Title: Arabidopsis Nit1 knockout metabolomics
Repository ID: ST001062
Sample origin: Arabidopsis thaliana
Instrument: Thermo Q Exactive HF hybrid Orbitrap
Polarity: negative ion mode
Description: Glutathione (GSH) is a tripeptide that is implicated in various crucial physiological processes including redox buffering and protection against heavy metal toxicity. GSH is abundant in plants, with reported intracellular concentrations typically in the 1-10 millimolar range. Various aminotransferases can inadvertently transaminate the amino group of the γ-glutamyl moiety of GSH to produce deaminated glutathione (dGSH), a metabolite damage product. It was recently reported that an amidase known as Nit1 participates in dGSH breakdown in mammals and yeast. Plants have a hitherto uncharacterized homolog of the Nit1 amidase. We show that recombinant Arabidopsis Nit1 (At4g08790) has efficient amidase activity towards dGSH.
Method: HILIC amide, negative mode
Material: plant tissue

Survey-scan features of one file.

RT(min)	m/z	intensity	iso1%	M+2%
1.47	340.119	7.4e5	12	5
1.47	113.023	6.9e5	5	-
1.49	100.932	3.4e6	-	-
1.50	329.052	2.6e5	16	-
1.51	111.044	3.8e6	7	-
1.51	115.920	7.9e5	-	-
1.51	101.933	3.9e5	-	-
1.51	138.055	2.8e5	-	-
1.51	101.023	6.4e5	-	-
1.51	126.952	3.1e5	-	-
1.51	224.953	2.5e5	-	-
1.52	128.034	2.4e6	-	-
1.52	129.018	9.1e5	-	-
1.52	173.081	3.0e5	10	-
1.52	719.489	2.7e5	41	-
1.52	134.894	2.6e5	-	-
1.53	178.036	3.2e6	6	8
1.55	137.023	1.4e6	8	-
1.55	144.045	8.9e5	8	6
1.55	99.044	7.5e5	6	-
1.55	143.034	5.9e5	7	-
1.56	173.020	8.4e5	6	-
1.56	145.050	8.2e5	6	-
1.56	210.008	5.7e5	6	18
1.56	331.010	2.8e5	-	-
1.56	114.019	2.6e5	-	-
1.57	139.050	8.6e5	5	-
1.57	151.039	2.6e5	-	-
1.59	161.045	7.8e5	7	-
1.59	61.987	3.4e6	-	-
1.61	82.953	2.0e6	-	-
1.61	164.020	5.3e5	-	-
1.61	100.003	4.5e5	-	-
1.61	84.950	1.0e6	-	-
1.62	115.003	2.7e6	-	-
1.62	72.992	6.8e5	-	-
1.63	184.061	3.5e6	9	-
1.63	61.987	3.3e6	-	-
1.63	82.953	3.2e6	-	-
1.63	226.003	1.2e6	6	14
1.63	83.024	8.4e5	4	24
1.63	401.124	7.1e5	24	-
1.63	235.997	4.1e5	10	33
1.63	315.030	4.1e5	24	-
1.64	101.023	5.9e5	-	-
1.64	133.013	5.9e5	-	-
1.64	89.023	4.0e5	-	-
1.65	115.003	3.1e6	5	-
1.65	129.018	2.2e6	6	1
1.65	196.025	1.4e6	9	-
1.65	186.113	5.9e5	11	-
1.66	124.039	2.9e5	-	-
1.67	169.833	7.8e5	-	-
1.67	155.873	4.9e5	-	-
1.67	180.923	4.5e5	-	-
1.67	171.831	3.8e5	-	-
1.67	234.761	3.3e5	-	-
1.67	138.859	2.9e5	-	-
1.67	230.766	2.8e5	-	-
1.67	108.934	2.8e5	-	-
1.67	157.871	2.8e5	-	-
1.67	182.921	2.7e5	-	-
1.68	128.034	2.2e6	-	-
1.68	175.024	2.2e6	7	1
1.68	136.862	1.8e6	-	-
1.68	91.002	1.8e6	-	-
1.68	159.065	1.1e6	7	-
1.68	167.836	6.8e5	-	-
1.68	98.906	5.4e5	-	-
1.68	73.028	5.3e5	-	-
1.68	232.764	5.0e5	-	-
1.68	123.901	2.8e5	-	-
1.69	127.003	3.8e5	-	-
1.69	294.047	3.5e5	13	-
1.71	137.035	2.9e6	7	-
1.71	129.018	1.2e6	-	-
1.71	267.028	9.5e5	11	28
1.71	297.138	7.4e5	16	5
1.71	71.013	6.2e5	-	-
1.71	165.030	4.0e5	-	-
1.71	93.045	4.0e5	-	-
1.71	171.011	3.9e5	-	-
1.72	61.987	4.0e6	-	-
1.72	144.922	6.8e5	-	-
1.72	116.927	6.7e5	-	-
1.72	211.988	5.7e5	7	13
1.73	128.034	1.9e6	-	-
1.73	207.051	1.3e6	8	-
1.75	101.023	4.4e5	-	-
1.75	179.055	3.1e5	7	-
1.76	320.078	8.2e5	16	-
1.76	260.057	4.2e5	-	-
1.76	383.074	3.1e5	18	-
1.77	103.039	1.6e6	5	-
1.77	115.920	5.8e5	-	-
1.78	389.125	3.4e5	23	-
1.80	162.838	7.5e5	4	-
1.80	323.135	3.8e5	13	-
1.81	61.987	4.0e6	-	-
1.81	128.034	2.2e6	-	-
1.81	116.927	6.4e5	-	-
1.81	171.066	3.3e5	8	-
1.81	259.816	2.6e5	-	-
1.81	129.018	1.3e6	-	-
1.81	208.985	4.6e5	9	-
1.82	227.033	1.6e6	8	30
1.85	237.062	2.3e6	8	-
1.85	191.056	1.1e6	7	-
1.85	159.029	1.1e6	8	-
1.85	255.822	7.7e5	-	-
1.85	223.036	7.7e5	13	-
1.85	257.819	7.2e5	-	-
1.85	142.998	5.2e5	7	-
1.86	99.008	6.7e5	4	-
1.86	165.018	5.8e5	10	-
1.86	190.928	5.4e5	-	-
1.86	111.008	5.0e5	-	-
1.86	127.003	4.3e5	-	-
1.86	141.018	2.9e5	8	-
1.87	110.975	1.3e6	-	-
1.88	175.024	1.9e6	8	1
1.88	160.841	9.0e5	-	-
1.88	162.838	8.9e5	-	-
1.88	161.045	6.8e5	7	-
1.88	89.023	3.3e5	-	-
1.88	197.022	3.0e5	-	-
1.90	110.975	1.4e6	-	-
1.90	164.835	2.6e5	-	-
1.91	183.006	2.6e6	7	30
1.91	128.034	2.3e6	-	-
1.91	197.807	1.7e6	2	50
1.91	195.810	1.4e6	-	-
1.91	116.927	5.1e5	-	-
1.91	101.023	4.2e5	-	-
1.91	299.090	3.7e5	17	34
1.92	147.029	2.9e6	6	-
1.92	193.035	2.8e6	7	2
1.92	415.198	8.5e5	20	-
1.92	591.173	2.9e5	30	-
1.93	187.860	1.4e6	2	67
1.94	214.880	3.2e6	2	31
1.94	309.119	2.0e6	12	3
1.94	168.886	4.6e5	-	-
1.94	224.827	3.5e5	-	-
1.94	222.830	3.3e5	-	-
1.97	210.025	1.4e6	7	-
1.97	236.005	6.7e5	-	-
1.97	248.922	5.4e5	-	-
1.97	432.188	4.8e5	21	-
1.97	221.874	4.5e5	-	-
1.97	249.849	2.7e5	-	-
1.97	326.110	2.5e6	12	3
1.97	364.115	2.4e6	17	2
1.97	128.034	2.0e6	-	-
1.97	301.120	1.1e6	19	-
1.97	294.047	8.9e5	11	-
1.97	134.894	5.0e5	-	-
1.97	223.872	3.5e5	-	-
1.97	324.058	2.7e5	-	-
2.00	460.074	2.6e5	-	-
2.01	254.015	6.3e5	-	-
2.01	100.932	1.4e6	-	-
2.03	61.995	3.7e6	-	-
2.03	61.984	2.4e6	-	-
2.03	852.259	1.6e6	46	-
2.03	61.983	7.1e5	-	-
2.04	145.050	6.7e5	-	-
2.06	463.146	1.9e6	27	-
2.06	360.094	9.7e5	-	-
2.06	103.919	3.4e5	-	-
2.07	415.198	2.6e5	-	-
2.08	91.002	1.6e6	-	-
2.08	362.073	1.4e6	-	-
2.08	151.006	4.3e5	-	-
2.09	276.868	2.7e5	-	-
2.10	62.585	4.5e5	-	-
2.10	61.581	2.7e5	-	-
2.11	482.142	9.9e5	-	-
2.12	128.034	1.8e6	-	-
2.13	103.919	4.3e5	-	-
2.14	239.092	7.7e5	-	-
2.14	299.893	4.3e5	-	-
2.15	430.172	1.9e6	23	-
2.15	446.131	4.0e5	-	-
2.15	286.897	3.9e5	-	-
2.15	306.011	3.2e5	-	-
2.16	431.193	1.8e6	-	-
2.16	112.046	8.8e5	-	-
2.16	103.919	5.4e5	-	-
2.16	446.167	5.2e5	-	-
2.16	741.473	3.2e5	-	-
2.16	374.048	3.1e5	-	-
2.17	147.029	1.3e6	-	-
2.17	112.048	3.2e5	-	-
2.18	62.588	8.6e5	-	-
2.18	61.395	8.2e5	-	-
2.19	329.088	6.1e5	-	-
2.22	89.023	5.4e5	-	-
2.22	188.903	2.5e6	-	-
2.22	159.886	2.2e6	-	-
